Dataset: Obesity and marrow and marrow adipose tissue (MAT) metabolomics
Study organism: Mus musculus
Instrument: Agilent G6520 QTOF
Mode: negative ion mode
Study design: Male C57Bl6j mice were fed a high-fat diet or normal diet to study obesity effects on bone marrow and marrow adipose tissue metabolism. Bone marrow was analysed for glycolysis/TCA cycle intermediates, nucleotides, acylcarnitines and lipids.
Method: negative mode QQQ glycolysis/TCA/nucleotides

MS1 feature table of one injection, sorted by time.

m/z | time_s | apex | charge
331.101 | 1667 | 4.3e2 | -
519.285 | 1667 | 3.5e2 | -
474.248 | 1668 | 4.7e2 | -
527.280 | 1668 | 4.1e2 | -
460.238 | 1669 | 5.3e2 | -
337.900 | 1671 | 7.4e2 | -
671.335 | 1671 | 6.0e2 | -
445.238 | 1671 | 4.8e2 | -
516.292 | 1671 | 4.3e2 | -
591.339 | 1671 | 3.9e2 | -
345.097 | 1672 | 5.6e2 | -
430.839 | 1672 | 5.3e2 | -
398.865 | 1672 | 4.4e2 | -
272.884 | 1672 | 4.4e2 | -
341.033 | 1672 | 4.3e2 | -
136.891 | 1672 | 3.8e2 | -
434.299 | 1673 | 6.5e2 | -
446.235 | 1673 | 5.8e2 | -
253.019 | 1673 | 5.4e2 | -
395.869 | 1673 | 5.1e2 | -
449.292 | 1674 | 6.2e2 | -
259.924 | 1674 | 5.8e2 | -
367.889 | 1674 | 5.4e2 | -
474.259 | 1674 | 4.9e2 | -
176.046 | 1675 | 8.2e2 | -
517.284 | 1675 | 7.6e2 | -
444.865 | 1675 | 5.3e2 | -
253.217 | 1675 | 4.9e2 | -
309.102 | 1675 | 4.7e2 | -
326.024 | 1675 | 4.3e2 | -
472.255 | 1675 | 4.0e2 | -
327.014 | 1676 | 8.4e2 | -
297.155 | 1676 | 4.8e2 | -
416.266 | 1676 | 4.3e2 | -
729.359 | 1676 | 3.8e2 | -
338.896 | 1677 | 5.8e2 | -
174.954 | 1678 | 8.0e2 | -
155.948 | 1678 | 5.7e2 | -
156.947 | 1678 | 5.4e2 | -
59.014 | 1679 | 8.6e2 | -
661.371 | 1679 | 4.8e2 | -
529.295 | 1680 | 8.1e2 | -
257.930 | 1681 | 6.1e2 | -
474.843 | 1684 | 7.1e2 | -
504.294 | 1684 | 6.8e2 | -
472.249 | 1684 | 6.3e2 | -
313.912 | 1684 | 5.1e2 | -
456.831 | 1684 | 4.7e2 | -
591.340 | 1684 | 3.5e2 | -
176.046 | 1685 | 7.6e2 | -
279.233 | 1685 | 6.3e2 | -
499.282 | 1685 | 5.7e2 | -
397.869 | 1685 | 5.3e2 | -
398.863 | 1685 | 4.5e2 | -
665.334 | 1685 | 3.6e2 | -
212.931 | 1685 | 3.4e2 | -
284.272 | 1686 | 8.1e2 | -
412.825 | 1686 | 7.1e2 | -
314.904 | 1686 | 6.8e2 | -
419.214 | 1686 | 5.5e2 | -
444.245 | 1687 | 8.5e2 | -
259.921 | 1687 | 8.0e2 | -
517.274 | 1687 | 5.6e2 | -
195.809 | 1687 | 5.5e2 | -
180.991 | 1687 | 5.4e2 | -
637.336 | 1687 | 4.6e2 | -
460.232 | 1687 | 4.6e2 | -
444.868 | 1687 | 4.2e2 | -
416.272 | 1687 | 4.1e2 | -
136.891 | 1688 | 5.1e2 | -
248.046 | 1688 | 4.1e2 | -
347.086 | 1688 | 3.6e2 | -
671.336 | 1689 | 5.4e2 | -
329.095 | 1689 | 4.7e2 | -
529.289 | 1690 | 6.7e2 | -
326.020 | 1690 | 4.2e2 | -
269.247 | 1691 | 5.5e2 | -
530.321 | 1692 | 7.7e2 | -
486.258 | 1692 | 5.4e2 | -
477.269 | 1692 | 5.3e2 | -
309.105 | 1692 | 4.6e2 | -
397.863 | 1693 | 8.1e2 | -
253.017 | 1693 | 5.7e2 | -
491.267 | 1693 | 5.1e2 | -
445.237 | 1693 | 4.7e2 | -
270.901 | 1694 | 6.5e2 | -
313.906 | 1694 | 6.0e2 | -
265.149 | 1694 | 5.8e2 | -
214.915 | 1694 | 4.3e2 | -
195.812 | 1695 | 6.8e2 | -
505.276 | 1695 | 6.7e2 | -
257.928 | 1695 | 6.6e2 | -
532.315 | 1695 | 5.0e2 | -
177.041 | 1695 | 3.5e2 | -
314.907 | 1696 | 7.7e2 | -
288.066 | 1696 | 3.6e2 | -
248.044 | 1696 | 3.5e2 | -
372.866 | 1697 | 6.3e2 | -
297.154 | 1697 | 5.5e2 | -
398.864 | 1697 | 5.2e2 | -
171.139 | 1697 | 3.6e2 | -
241.218 | 1698 | 5.0e2 | -
335.903 | 1699 | 8.7e2 | -
337.899 | 1699 | 8.2e2 | -
485.268 | 1699 | 5.6e2 | -
473.265 | 1699 | 5.5e2 | -
430.835 | 1699 | 5.5e2 | -
474.245 | 1699 | 5.2e2 | -
471.266 | 1699 | 4.0e2 | -
260.921 | 1699 | 3.9e2 | -
341.033 | 1699 | 3.4e2 | -
446.242 | 1700 | 5.9e2 | -
504.290 | 1700 | 5.8e2 | -
326.026 | 1700 | 4.9e2 | -
329.092 | 1700 | 4.9e2 | -
449.294 | 1700 | 4.2e2 | -
261.057 | 1700 | 4.0e2 | -
155.946 | 1701 | 6.1e2 | -
661.377 | 1701 | 4.2e2 | -
500.275 | 1701 | 3.7e2 | -
458.224 | 1701 | 3.6e2 | -
345.090 | 1702 | 7.3e2 | -
472.250 | 1702 | 6.6e2 | -
404.991 | 1703 | 4.0e2 | -
388.130 | 1703 | 3.8e2 | -
338.898 | 1704 | 7.2e2 | -
330.979 | 1704 | 6.9e2 | -
313.910 | 1704 | 5.5e2 | -
367.068 | 1704 | 3.5e2 | -
274.052 | 1705 | 6.7e2 | -
368.889 | 1705 | 3.4e2 | -
330.921 | 1706 | 7.0e2 | -
270.908 | 1706 | 5.0e2 | -
464.268 | 1706 | 4.3e2 | -
727.364 | 1706 | 3.7e2 | -
116.072 | 1707 | 5.5e2 | -
440.874 | 1707 | 4.9e2 | -
261.056 | 1707 | 4.8e2 | -
297.151 | 1707 | 4.2e2 | -
474.844 | 1708 | 7.0e2 | -
407.280 | 1708 | 6.1e2 | -
486.252 | 1709 | 5.6e2 | -
230.984 | 1709 | 5.4e2 | -
172.832 | 1710 | 4.8e2 | -
579.332 | 1710 | 3.6e2 | -
517.275 | 1711 | 5.2e2 | -
309.099 | 1712 | 5.2e2 | -
446.242 | 1712 | 4.0e2 | -
290.906 | 1713 | 7.3e2 | -
473.264 | 1713 | 5.6e2 | -
326.020 | 1713 | 4.3e2 | -
276.932 | 1713 | 3.5e2 | -
348.875 | 1715 | 6.8e2 | -
249.976 | 1715 | 6.0e2 | -
372.869 | 1715 | 5.0e2 | -
517.285 | 1716 | 5.5e2 | -
265.147 | 1716 | 5.3e2 | -
485.272 | 1716 | 4.6e2 | -
356.997 | 1716 | 4.4e2 | -
329.096 | 1716 | 4.1e2 | -
380.980 | 1717 | 6.6e2 | -
499.276 | 1717 | 4.9e2 | -
194.908 | 1718 | 7.1e2 | -
279.233 | 1718 | 6.7e2 | -
534.810 | 1718 | 5.7e2 | -
130.993 | 1718 | 5.5e2 | -
517.276 | 1719 | 6.7e2 | -
412.826 | 1719 | 5.9e2 | -
462.269 | 1720 | 8.3e2 | -
505.276 | 1720 | 7.0e2 | -
397.865 | 1720 | 6.2e2 | -
297.151 | 1721 | 3.9e2 | -
531.288 | 1722 | 4.4e2 | -
180.990 | 1722 | 4.2e2 | -
227.206 | 1722 | 4.7e2 | -
419.215 | 1722 | 4.0e2 | -
473.270 | 1723 | 6.3e2 | -
326.021 | 1723 | 4.6e2 | -
388.132 | 1723 | 3.9e2 | -
663.341 | 1724 | 4.9e2 | -
729.350 | 1724 | 4.7e2 | -
444.869 | 1724 | 4.2e2 | -
279.231 | 1725 | 5.0e2 | -
269.248 | 1725 | 4.5e2 | -
727.364 | 1725 | 4.4e2 | -
458.221 | 1725 | 4.3e2 | -
280.984 | 1726 | 7.0e2 | -
341.034 | 1726 | 5.1e2 | -
235.923 | 1726 | 4.2e2 | -
270.900 | 1727 | 6.1e2 | -
119.031 | 1727 | 5.6e2 | -
211.933 | 1727 | 4.5e2 | -
208.069 | 1727 | 4.3e2 | -
456.830 | 1727 | 3.9e2 | -
257.928 | 1728 | 7.6e2 | -
462.266 | 1728 | 7.1e2 | -
227.201 | 1728 | 6.5e2 | -
180.993 | 1728 | 5.0e2 | -
250.982 | 1728 | 4.9e2 | -
534.811 | 1728 | 4.3e2 | -
516.276 | 1728 | 3.5e2 | -
529.292 | 1729 | 7.4e2 | -
517.282 | 1729 | 5.6e2 | -
371.868 | 1729 | 5.6e2 | -
367.887 | 1729 | 5.5e2 | -
368.883 | 1729 | 4.5e2 | -
136.891 | 1729 | 4.1e2 | -
530.315 | 1730 | 6.5e2 | -
402.996 | 1730 | 6.0e2 | -
504.288 | 1730 | 5.6e2 | -
430.974 | 1730 | 5.0e2 | -
241.216 | 1730 | 4.5e2 | -
288.070 | 1730 | 4.3e2 | -
199.805 | 1731 | 5.8e2 | -
313.911 | 1731 | 3.9e2 | -
501.272 | 1733 | 6.9e2 | -
515.284 | 1734 | 8.4e2 | -
259.926 | 1734 | 6.6e2 | -
265.148 | 1735 | 6.5e2 | -
671.337 | 1735 | 4.8e2 | -
395.868 | 1736 | 5.0e2 | -
530.308 | 1736 | 4.3e2 | -
505.285 | 1737 | 5.8e2 | -
241.220 | 1737 | 5.7e2 | -
430.835 | 1737 | 4.8e2 | -
253.218 | 1737 | 4.6e2 | -
490.276 | 1738 | 5.8e2 | -
119.030 | 1738 | 4.7e2 | -
471.259 | 1738 | 4.2e2 | -
347.092 | 1738 | 4.0e2 | -
297.151 | 1738 | 3.9e2 | -
309.104 | 1739 | 6.1e2 | -
502.265 | 1739 | 5.1e2 | -
527.280 | 1739 | 4.3e2 | -
260.919 | 1739 | 4.0e2 | -
372.134 | 1739 | 3.8e2 | -
440.875 | 1739 | 3.6e2 | -
332.919 | 1739 | 3.5e2 | -
447.257 | 1739 | 3.4e2 | -
419.209 | 1740 | 4.9e2 | -
404.995 | 1740 | 4.3e2 | -
248.045 | 1740 | 4.2e2 | -
458.221 | 1740 | 3.5e2 | -
329.096 | 1741 | 5.7e2 | -
270.900 | 1741 | 5.4e2 | -
338.897 | 1742 | 5.5e2 | -
397.865 | 1742 | 5.3e2 | -
472.244 | 1742 | 5.2e2 | -
528.293 | 1742 | 3.8e2 | -
516.287 | 1742 | 3.4e2 | -
174.957 | 1743 | 8.4e2 | -
257.928 | 1743 | 7.8e2 | -
372.868 | 1743 | 4.9e2 | -
309.100 | 1743 | 4.1e2 | -
371.867 | 1744 | 6.7e2 | -
272.886 | 1744 | 5.9e2 | -
171.138 | 1744 | 4.7e2 | -
293.179 | 1745 | 6.1e2 | -
530.321 | 1745 | 6.0e2 | -
661.378 | 1745 | 4.7e2 | -
249.977 | 1746 | 6.6e2 | -
313.907 | 1746 | 6.4e2 | -
422.231 | 1746 | 3.9e2 | -
474.253 | 1746 | 3.9e2 | -
345.091 | 1747 | 7.9e2 | -
174.954 | 1747 | 6.9e2 | -
332.914 | 1747 | 4.0e2 | -
276.933 | 1747 | 3.6e2 | -
462.272 | 1748 | 7.9e2 | -
348.877 | 1748 | 7.6e2 | -
227.201 | 1748 | 6.9e2 | -
637.335 | 1748 | 4.8e2 | -
474.848 | 1748 | 4.5e2 | -
164.836 | 1749 | 6.2e2 | -
456.831 | 1749 | 4.5e2 | -
199.803 | 1750 | 4.8e2 | -
253.019 | 1750 | 4.4e2 | -
356.994 | 1750 | 4.3e2 | -
531.298 | 1750 | 4.3e2 | -
330.978 | 1751 | 6.9e2 | -
407.283 | 1751 | 6.8e2 | -
176.047 | 1751 | 5.6e2 | -
341.028 | 1751 | 4.5e2 | -
445.241 | 1751 | 4.3e2 | -
673.340 | 1751 | 3.6e2 | -
380.976 | 1752 | 8.2e2 | -
446.234 | 1752 | 5.4e2 | -
270.901 | 1753 | 6.8e2 | -
314.904 | 1753 | 6.5e2 | -
348.875 | 1753 | 6.3e2 | -
194.907 | 1753 | 6.2e2 | -
241.219 | 1753 | 5.1e2 | -
473.267 | 1753 | 4.6e2 | -
297.154 | 1753 | 4.4e2 | -
460.231 | 1753 | 4.3e2 | -
168.988 | 1754 | 6.8e2 | -
309.104 | 1754 | 5.5e2 | -
372.871 | 1754 | 4.9e2 | -
527.276 | 1754 | 4.1e2 | -
260.922 | 1754 | 3.8e2 | -
422.230 | 1754 | 3.7e2 | -
209.935 | 1755 | 8.5e2 | -
462.261 | 1756 | 5.2e2 | -
504.289 | 1756 | 5.1e2 | -
280.987 | 1756 | 4.9e2 | -
198.954 | 1757 | 7.9e2 | -
119.034 | 1757 | 6.4e2 | -
338.897 | 1757 | 5.6e2 | -
395.871 | 1757 | 4.8e2 | -
253.220 | 1757 | 4.6e2 | -
697.351 | 1758 | 3.7e2 | -
174.956 | 1759 | 8.0e2 | -
330.921 | 1759 | 7.5e2 | -
329.092 | 1759 | 5.5e2 | -
440.873 | 1759 | 5.0e2 | -
235.924 | 1759 | 4.1e2 | -
513.295 | 1760 | 6.8e2 | -
671.334 | 1760 | 5.2e2 | -
472.250 | 1760 | 5.0e2 | -
250.982 | 1760 | 4.2e2 | -
341.028 | 1760 | 3.5e2 | -
368.886 | 1761 | 4.1e2 | -
347.087 | 1761 | 3.9e2 | -
332.919 | 1761 | 3.7e2 | -
433.297 | 1762 | 7.5e2 | -
265.149 | 1762 | 7.4e2 | -
294.890 | 1762 | 6.9e2 | -
249.972 | 1762 | 6.6e2 | -
635.357 | 1762 | 5.6e2 | -
530.311 | 1763 | 5.0e2 | -
276.933 | 1763 | 4.3e2 | -
248.043 | 1765 | 5.7e2 | -
297.153 | 1765 | 4.8e2 | -
130.993 | 1765 | 4.6e2 | -
180.992 | 1765 | 4.3e2 | -
532.306 | 1765 | 3.9e2 | -
326.025 | 1765 | 3.5e2 | -
274.052 | 1766 | 8.0e2 | -
230.984 | 1766 | 6.0e2 | -
490.277 | 1766 | 4.3e2 | -
462.270 | 1767 | 6.2e2 | -
517.278 | 1767 | 4.7e2 | -
233.061 | 1767 | 4.0e2 | -
330.978 | 1768 | 6.8e2 | -
253.216 | 1768 | 5.5e2 | -
502.267 | 1768 | 4.2e2 | -
250.977 | 1768 | 4.1e2 | -
365.887 | 1769 | 6.8e2 | -
209.934 | 1769 | 6.5e2 | -
316.063 | 1769 | 4.1e2 | -
515.281 | 1770 | 7.9e2 | 1
270.901 | 1770 | 6.5e2 | -
371.867 | 1770 | 4.7e2 | -
339.200 | 1770 | 3.7e2 | -
444.241 | 1772 | 6.6e2 | -
534.807 | 1772 | 6.0e2 | -
395.868 | 1772 | 5.5e2 | -
486.255 | 1773 | 5.1e2 | -
279.232 | 1774 | 7.3e2 | -
309.098 | 1774 | 5.4e2 | -
418.227 | 1774 | 4.2e2 | -
341.032 | 1774 | 4.1e2 | -
330.919 | 1775 | 7.5e2 | -
335.903 | 1775 | 7.2e2 | -
119.031 | 1775 | 5.3e2 | -
499.281 | 1775 | 4.1e2 | -
297.153 | 1776 | 5.4e2 | -
194.906 | 1777 | 7.1e2 | -
462.272 | 1777 | 5.9e2 | -
259.923 | 1777 | 4.9e2 | -
444.863 | 1777 | 3.9e2 | -
527.280 | 1778 | 4.3e2 | -
727.363 | 1778 | 4.2e2 | -
312.169 | 1779 | 3.6e2 | -
422.229 | 1780 | 3.6e2 | -
294.888 | 1781 | 6.3e2 | -
253.019 | 1781 | 4.0e2 | -
398.865 | 1781 | 3.9e2 | -
180.989 | 1781 | 3.7e2 | -
462.262 | 1782 | 5.7e2 | -
209.933 | 1783 | 7.7e2 | -
529.293 | 1784 | 6.3e2 | -
130.992 | 1784 | 5.7e2 | -
490.279 | 1784 | 4.8e2 | -
458.225 | 1784 | 4.2e2 | -
259.920 | 1784 | 4.1e2 | -
346.878 | 1785 | 8.4e2 | -
314.906 | 1785 | 6.4e2 | -
249.975 | 1785 | 6.0e2 | -
505.282 | 1785 | 3.9e2 | -
517.277 | 1786 | 5.3e2 | -
440.872 | 1786 | 4.1e2 | -
663.340 | 1786 | 4.0e2 | -
330.982 | 1787 | 5.1e2 | -
290.908 | 1788 | 6.6e2 | -
309.102 | 1788 | 5.5e2 | -
442.869 | 1789 | 5.6e2 | -
368.885 | 1789 | 3.6e2 | -
325.183 | 1790 | 8.2e2 | -
502.260 | 1790 | 5.1e2 | -
